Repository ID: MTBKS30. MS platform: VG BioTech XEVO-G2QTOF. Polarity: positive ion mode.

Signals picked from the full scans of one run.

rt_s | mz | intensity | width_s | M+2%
293 | 651.214 | 7.6e2 | 7 | -
293 | 648.213 | 2.5e4 | 4 | 10
293 | 207.065 | 1.4e3 | 6 | -
294 | 609.166 | 9.8e2 | 4 | -
294 | 561.165 | 7.2e2 | 5 | -
295 | 655.166 | 6.9e3 | 4 | -
295 | 501.211 | 6.0e2 | 5 | -
295 | 191.143 | 4.1e3 | 4 | -
295 | 439.197 | 3.9e3 | 4 | -
295 | 457.209 | 3.5e3 | 5 | -
295 | 421.186 | 1.3e3 | 4 | -
295 | 502.266 | 1.1e3 | 4 | -
295 | 483.205 | 8.3e2 | 4 | -
295 | 618.238 | 6.5e2 | 3 | -
296 | 549.122 | 9.1e2 | 3 | -
296 | 440.199 | 8.3e2 | 8 | -
296 | 133.100 | 8.1e2 | 4 | -
296 | 495.157 | 5.9e2 | 5 | -
297 | 498.253 | 8.1e2 | 2 | -
297 | 579.154 | 5.7e2 | 5 | -
298 | 620.253 | 2.1e3 | 5 | -
298 | 621.264 | 6.3e2 | 5 | -
298 | 678.259 | 5.2e2 | 5 | -
299 | 249.185 | 1.7e3 | 4 | -
299 | 630.274 | 1.0e3 | 3 | 16
299 | 211.170 | 8.0e2 | 4 | -
299 | 459.221 | 7.1e2 | 4 | -
299 | 411.237 | 9.0e2 | 4 | -
302 | 158.960 | 7.1e2 | 39 | -
302 | 586.248 | 8.8e2 | 2 | 25
302 | 158.963 | 7.0e2 | 3 | -
303 | 497.166 | 8.0e2 | 2 | -
303 | 335.113 | 1.2e3 | 2 | -
304 | 655.165 | 4.8e2 | 3 | -
305 | 607.149 | 5.5e3 | 4 | 13
305 | 527.193 | 4.2e3 | 4 | 7
305 | 625.160 | 2.7e3 | 4 | 10
305 | 249.147 | 5.0e2 | 4 | -
306 | 630.271 | 1.3e3 | 3 | -
306 | 545.206 | 7.2e2 | 4 | -
306 | 648.288 | 5.7e2 | 3 | -
306 | 510.186 | 5.2e2 | 3 | -
306 | 1256.367 | 8.9e2 | 3 | -
307 | 632.218 | 6.1e4 | 4 | 11
308 | 613.196 | 5.0e2 | 6 | -
309 | 613.188 | 5.0e2 | 5 | -
311 | 481.188 | 7.8e2 | 4 | -
311 | 648.177 | 7.7e2 | 4 | -
311 | 314.139 | 7.5e2 | 2 | -
311 | 818.278 | 6.1e2 | 5 | -
311 | 491.170 | 1.3e3 | 6 | -
312 | 646.253 | 1.4e3 | 4 | -
313 | 669.180 | 5.5e2 | 4 | -
314 | 158.961 | 5.5e2 | 5 | -
315 | 639.169 | 4.4e2 | 4 | -
315 | 761.243 | 4.8e2 | 6 | -
315 | 761.263 | 8.1e2 | 3 | -
316 | 509.182 | 4.1e3 | 6 | -
316 | 636.323 | 1.1e3 | 2 | -
319 | 591.154 | 3.1e4 | 6 | 10
319 | 609.165 | 1.0e4 | 6 | 11
319 | 511.196 | 5.2e3 | 6 | 7
319 | 1137.361 | 3.1e3 | 5 | 25
319 | 483.201 | 1.8e3 | 7 | -
319 | 465.193 | 1.7e3 | 6 | -
319 | 533.259 | 9.3e2 | 5 | -
320 | 493.187 | 3.8e3 | 6 | -
320 | 529.213 | 5.5e2 | 6 | -
321 | 737.338 | 8.9e2 | 3 | -
321 | 630.276 | 8.3e2 | 4 | -
323 | 553.244 | 5.6e2 | 2 | -
324 | 690.236 | 5.0e2 | 2 | -
325 | 690.220 | 7.9e2 | 3 | -
325 | 678.259 | 9.9e2 | 3 | -
326 | 565.211 | 9.4e2 | 4 | -
326 | 158.961 | 7.4e2 | 11 | -
328 | 111.020 | 8.1e2 | 4 | -
328 | 487.193 | 5.3e2 | 4 | -
328 | 466.264 | 9.4e2 | 3 | -
328 | 510.183 | 4.9e2 | 3 | -
328 | 112.017 | 4.6e2 | 3 | -
328 | 591.147 | 5.6e2 | 1 | -
328 | 513.231 | 4.6e2 | 5 | -
329 | 639.191 | 1.1e3 | 4 | -
329 | 638.196 | 4.9e2 | 4 | -
330 | 249.188 | 6.3e2 | 3 | -
331 | 249.183 | 7.1e2 | 5 | -
332 | 586.227 | 5.0e2 | 2 | -
333 | 527.192 | 1.7e4 | 5 | 5
333 | 625.160 | 9.1e3 | 7 | -
333 | 545.204 | 5.0e3 | 5 | 5
333 | 509.181 | 1.5e3 | 7 | -
333 | 1151.336 | 1.5e3 | 4 | -
333 | 666.190 | 9.3e2 | 5 | -
333 | 1152.359 | 7.3e2 | 3 | -
333 | 568.227 | 4.6e2 | 6 | -
333 | 546.203 | 1.4e3 | 4 | -
333 | 510.191 | 4.8e2 | 7 | -
333 | 666.177 | 4.5e2 | 7 | -
335 | 525.270 | 8.6e2 | 6 | -
337 | 608.150 | 1.1e3 | 5 | -
338 | 674.229 | 1.0e4 | 5 | 13
338 | 675.211 | 9.4e2 | 5 | -
340 | 511.198 | 1.4e3 | 3 | -
342 | 527.193 | 9.8e2 | 4 | -
342 | 636.324 | 3.0e3 | 3 | -
342 | 509.181 | 1.6e3 | 3 | -
343 | 158.962 | 6.7e2 | 10 | -
343 | 646.273 | 4.9e2 | 3 | -
345 | 207.064 | 5.3e2 | 4 | -
346 | 690.227 | 9.2e2 | 5 | -
346 | 690.219 | 5.8e2 | 3 | 17
347 | 111.020 | 1.0e3 | 9 | -
347 | 597.201 | 1.6e3 | 4 | -
348 | 598.201 | 5.4e2 | 6 | -
351 | 609.165 | 3.7e4 | 8 | -
351 | 483.201 | 2.0e4 | 8 | 5
351 | 1137.365 | 1.3e4 | 6 | 23
351 | 511.197 | 5.9e3 | 6 | -
351 | 529.208 | 5.3e3 | 6 | 6
351 | 1119.354 | 3.2e3 | 5 | 25
351 | 650.192 | 2.2e3 | 7 | 9
351 | 1217.324 | 8.8e2 | 7 | 56
351 | 612.165 | 7.1e2 | 8 | -
353 | 249.186 | 6.9e2 | 5 | -
353 | 1140.343 | 4.8e2 | 8 | -
356 | 690.226 | 9.9e2 | 5 | -
357 | 747.139 | 4.5e2 | 3 | 47
359 | 662.263 | 1.1e3 | 4 | 22
361 | 690.223 | 6.0e2 | 5 | -
362 | 509.180 | 1.5e3 | 3 | -
364 | 609.179 | 4.5e2 | 5 | -
365 | 158.961 | 7.5e2 | 22 | -
366 | 623.193 | 9.2e2 | 2 | -
376 | 691.262 | 8.5e2 | 4 | -
376 | 712.189 | 7.8e2 | 5 | -
376 | 674.227 | 1.7e4 | 4 | 7
376 | 677.225 | 4.5e2 | 4 | -
380 | 509.181 | 9.2e2 | 2 | -
381 | 544.219 | 4.7e2 | 3 | -
384 | 529.211 | 4.4e2 | 4 | -
386 | 710.238 | 4.5e2 | 4 | -
386 | 674.225 | 1.5e3 | 4 | -
386 | 672.282 | 4.6e2 | 4 | -
388 | 553.253 | 4.5e2 | 3 | -
390 | 158.961 | 7.4e2 | 10 | -
397 | 528.224 | 1.3e3 | 5 | -
397 | 549.155 | 1.0e3 | 5 | -
398 | 493.185 | 1.2e4 | 4 | 6
398 | 527.191 | 4.2e3 | 5 | 8
398 | 511.196 | 1.9e3 | 4 | -
401 | 493.190 | 1.6e3 | 1 | -
402 | 493.179 | 4.5e2 | 2 | -
402 | 650.294 | 5.0e2 | 2 | -
407 | 158.962 | 6.4e2 | 12 | -
415 | 228.197 | 5.7e2 | 6 | -
415 | 158.960 | 5.7e2 | 11 | -
417 | 228.194 | 5.4e2 | 3 | -
418 | 158.154 | 4.7e2 | 3 | -
429 | 158.962 | 5.5e2 | 9 | -
440 | 184.985 | 4.5e2 | 8 | -
441 | 158.961 | 4.8e2 | 9 | -
446 | 177.054 | 2.7e3 | 5 | -
446 | 149.023 | 2.0e3 | 4 | -
453 | 158.961 | 4.5e2 | 4 | -
457 | 209.059 | 7.2e2 | 4 | -
458 | 184.985 | 5.5e2 | 11 | -
459 | 209.061 | 4.9e2 | 2 | -
463 | 528.225 | 6.0e2 | 3 | -
463 | 511.197 | 2.3e4 | 4 | 5
463 | 549.159 | 9.1e2 | 3 | -
463 | 325.587 | 4.8e2 | 4 | -
463 | 325.089 | 1.1e3 | 4 | -
463 | 1021.385 | 5.1e2 | 3 | -
464 | 493.185 | 8.8e2 | 4 | -
464 | 326.083 | 5.8e2 | 3 | -
464 | 304.574 | 5.0e2 | 4 | -
473 | 318.301 | 4.6e2 | 1 | -
479 | 184.986 | 5.2e2 | 11 | -
481 | 111.520 | 4.6e2 | 3 | -
489 | 184.984 | 5.5e2 | 7 | -
494 | 90.506 | 4.8e2 | 11 | -
499 | 184.986 | 4.6e2 | 6 | -
502 | 184.985 | 5.0e2 | 3 | -
504 | 353.268 | 5.2e2 | 3 | -
511 | 518.313 | 5.4e2 | 1 | -
513 | 518.324 | 9.7e2 | 3 | -
513 | 184.986 | 5.0e2 | 11 | -
519 | 90.505 | 4.4e2 | 5 | -
523 | 184.987 | 5.1e2 | 4 | -
539 | 111.521 | 4.8e2 | 9 | -
542 | 184.988 | 4.6e2 | 2 | -
548 | 520.340 | 1.4e3 | 5 | -
551 | 353.268 | 1.0e3 | 5 | -
561 | 139.988 | 5.4e2 | 8 | -
565 | 184.985 | 7.8e2 | 19 | -
570 | 90.506 | 6.3e2 | 6 | -
571 | 113.016 | 4.4e2 | 3 | -
573 | 90.506 | 5.3e2 | 14 | -
583 | 139.987 | 5.2e2 | 2 | -
